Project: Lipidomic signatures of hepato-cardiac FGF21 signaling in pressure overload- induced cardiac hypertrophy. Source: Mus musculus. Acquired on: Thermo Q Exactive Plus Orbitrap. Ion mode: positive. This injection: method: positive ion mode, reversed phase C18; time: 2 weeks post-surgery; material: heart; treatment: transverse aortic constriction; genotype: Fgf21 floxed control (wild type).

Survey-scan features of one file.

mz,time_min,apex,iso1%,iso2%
860.709,14.86,2.3e5,-,-
890.780,14.86,1.9e5,-,-
759.637,14.86,1.4e5,-,-
386.290,14.86,8.8e4,-,-
916.796,14.86,7.6e4,-,-
392.227,14.86,6.7e4,-,-
673.518,14.89,1.4e6,41,-
646.651,14.89,1.3e6,-,-
814.689,14.89,9.4e5,-,-
788.673,14.89,5.3e5,-,-
501.408,14.89,3.8e5,-,-
835.603,14.89,3.7e5,-,-
786.600,14.89,3.6e5,-,-
838.691,14.89,3.1e5,60,-
487.393,14.89,3.0e5,-,-
682.540,14.89,1.8e5,-,-
811.603,14.89,1.2e5,-,-
332.206,14.89,1.2e5,-,-
374.216,14.89,6.7e4,-,-
547.471,14.93,1.3e6,-,-
1414.972,14.93,1.3e6,87,-
864.706,14.93,8.3e5,-,-
1397.947,14.93,8.2e5,86,-
794.644,14.93,4.1e5,-,-
758.569,14.93,3.4e5,46,-
906.754,14.93,2.1e5,-,-
460.289,14.93,1.2e5,-,-
830.568,14.93,1.1e5,-,-
762.600,14.93,1.0e5,-,-
784.585,14.93,1.0e5,-,-
416.214,14.93,9.1e4,-,-
892.715,14.96,9.8e5,-,-
1483.028,14.96,6.6e5,-,-
1008.801,14.96,4.6e5,-,-
334.185,14.96,1.4e5,-,-
195.138,14.96,1.0e5,-,-
348.200,14.96,1.0e5,-,-
773.652,14.96,9.9e4,-,-
432.238,14.96,9.5e4,-,-
1016.768,15.00,1.6e6,58,-
833.472,15.00,8.6e5,49,-
890.722,15.00,7.3e5,66,-
369.350,15.00,5.4e5,-,-
850.498,15.00,5.0e5,55,-
851.482,15.00,4.6e5,-,-
183.101,15.00,1.4e5,-,-
227.127,15.00,1.1e5,-,-
211.133,15.00,1.1e5,-,-
940.737,15.03,1.5e6,65,-
634.539,15.03,9.6e5,43,-
958.785,15.03,4.5e5,-,-
916.714,15.03,3.7e5,-,-
874.725,15.03,3.5e5,45,-
842.713,15.03,2.1e5,-,-
900.740,15.03,1.7e5,-,-
392.286,15.03,1.2e5,-,-
888.763,15.03,1.2e5,-,-
1499.990,15.06,1.5e6,-,-
865.707,15.06,1.0e6,-,-
854.722,15.06,9.1e5,-,-
738.659,15.06,6.4e5,-,-
651.523,15.06,5.4e5,-,-
983.781,15.06,4.4e5,-,-
712.644,15.06,3.8e5,-,-
764.675,15.10,1.7e6,50,-
1012.831,15.10,1.6e6,57,-
984.801,15.10,1.6e6,-,-
1021.804,15.10,1.4e6,-,-
587.503,15.10,1.0e6,42,-
1438.980,15.10,6.3e5,-,-
1026.847,15.10,6.0e5,-,-
878.722,15.10,4.6e5,-,-
675.534,15.10,2.8e5,45,-
1429.992,15.10,2.0e5,-,-
352.305,15.10,1.1e5,-,-
244.190,15.10,9.0e4,-,-
790.691,15.14,1.8e6,51,-
1018.784,15.14,1.7e6,83,-
651.535,15.14,5.6e5,51,-
673.518,15.14,5.0e5,-,-
904.738,15.14,4.2e5,71,-
832.738,15.14,4.0e5,-,-
647.458,15.14,2.8e5,-,-
826.709,15.14,2.3e5,-,-
502.373,15.14,1.0e5,-,-
416.263,15.14,9.8e4,-,-
914.779,15.14,9.3e4,-,-
284.330,15.14,9.2e4,-,-
858.753,15.17,1.3e6,61,-
1416.987,15.17,1.1e6,87,-
886.784,15.17,1.1e6,-,-
547.471,15.17,9.4e5,-,-
1399.962,15.17,7.4e5,89,-
900.800,15.17,4.9e5,-,-
828.706,15.17,1.3e5,-,-
448.326,15.17,1.1e5,-,-
959.782,15.21,6.2e5,-,-
910.746,15.21,4.1e5,-,-
930.754,15.21,3.9e5,74,-
867.705,15.21,3.1e5,-,-
228.195,15.21,1.5e5,-,-
1474.975,15.24,1.7e6,-,-
854.722,15.24,1.3e6,55,-
884.769,15.24,1.1e6,-,-
1078.875,15.24,9.5e5,94,-
1044.799,15.24,8.7e5,89,-
1023.818,15.24,8.1e5,-,-
1009.796,15.24,7.4e5,-,-
1050.845,15.24,5.7e5,-,-
339.288,15.24,5.5e5,-,-
290.159,15.24,1.4e5,-,-
355.283,15.24,1.3e5,-,-
748.541,15.24,1.2e5,-,-
934.785,15.27,1.7e6,90,-
952.830,15.27,1.6e6,-,-
909.768,15.27,8.2e5,-,-
636.556,15.27,3.0e5,-,-
546.400,15.27,1.1e5,-,-
868.720,15.31,1.0e6,-,-
804.707,15.31,3.2e5,-,-
1432.007,15.31,2.3e5,-,-
156.138,15.31,9.6e4,-,-
985.798,15.35,1.3e6,-,-
830.723,15.35,9.3e5,68,-
958.784,15.35,6.8e5,-,-
1200.893,15.35,6.3e5,91,-
1052.862,15.38,1.4e6,77,-
1484.037,15.38,1.3e6,-,-
615.534,15.38,9.6e5,-,-
1037.835,15.38,9.3e5,-,-
1466.008,15.38,7.8e5,-,-
1046.815,15.38,5.7e5,73,-
1226.908,15.38,4.9e5,95,-
956.769,15.38,4.1e5,-,-
856.739,15.41,1.8e6,62,-
399.252,15.41,1.0e6,-,-
740.675,15.41,8.2e5,-,-
604.537,15.45,1.4e6,-,-
1419.004,15.45,8.3e5,70,-
385.273,15.45,4.5e5,-,-
1401.977,15.45,4.4e5,85,-
1038.847,15.48,1.6e6,-,-
1002.846,15.48,1.4e6,82,-
844.723,15.48,1.2e6,-,-
977.835,15.48,1.1e6,-,-
962.792,15.48,1.0e6,92,-
988.805,15.48,1.0e6,-,-
902.817,15.48,8.9e5,81,-
1080.893,15.48,5.7e5,-,-
938.783,15.48,4.6e5,-,-
1040.862,15.52,1.8e6,71,-
1054.878,15.52,1.2e6,76,-
1066.878,15.52,9.5e5,73,28
958.785,15.52,5.8e5,-,-
503.320,15.52,2.3e5,-,-
754.692,15.52,1.9e5,-,-
1460.037,15.55,2.3e5,-,-
994.841,15.58,1.7e6,69,-
910.783,15.58,1.7e6,69,67
952.806,15.58,1.2e6,-,-
186.058,15.58,1.1e6,-,-
880.747,15.58,1.0e6,-,-
875.710,15.58,7.1e5,-,-
1485.049,15.58,6.8e5,88,46
969.830,15.58,4.9e5,-,-
478.300,15.58,1.4e5,-,-
430.315,15.58,1.4e5,-,-
275.277,15.58,1.4e5,-,-
1002.847,15.62,1.8e6,68,61
951.739,15.62,1.6e6,68,-
988.807,15.62,1.4e6,78,-
926.727,15.62,1.3e6,-,-
239.148,15.62,3.4e5,-,-
404.264,15.62,2.9e5,-,-
780.707,15.62,2.1e5,-,-
806.723,15.65,1.0e6,-,-
1042.878,15.65,8.8e5,76,-
1056.834,15.65,7.5e5,65,35
502.315,15.65,6.1e5,-,-
1228.923,15.65,5.3e5,-,-
1425.975,15.65,1.9e5,-,-
638.655,15.65,1.1e5,-,-
1482.037,15.69,1.8e6,83,42
927.820,15.69,1.7e6,-,-
1403.994,15.69,1.2e6,100,49
1056.893,15.69,8.2e5,75,-
474.285,15.69,2.4e5,-,-
366.248,15.69,1.3e5,-,-
348.237,15.69,1.2e5,-,-
977.834,15.72,1.8e6,-,-
460.326,15.72,1.8e5,-,-
408.295,15.72,1.4e5,-,-
386.253,15.72,1.4e5,-,-
352.305,15.72,1.1e5,-,-
964.808,15.76,1.6e6,65,-
960.800,15.76,1.3e6,-,-
878.817,15.76,8.1e5,-,-
998.788,15.76,7.5e5,64,-
954.758,15.76,7.0e5,-,-
434.311,15.76,2.5e5,-,-
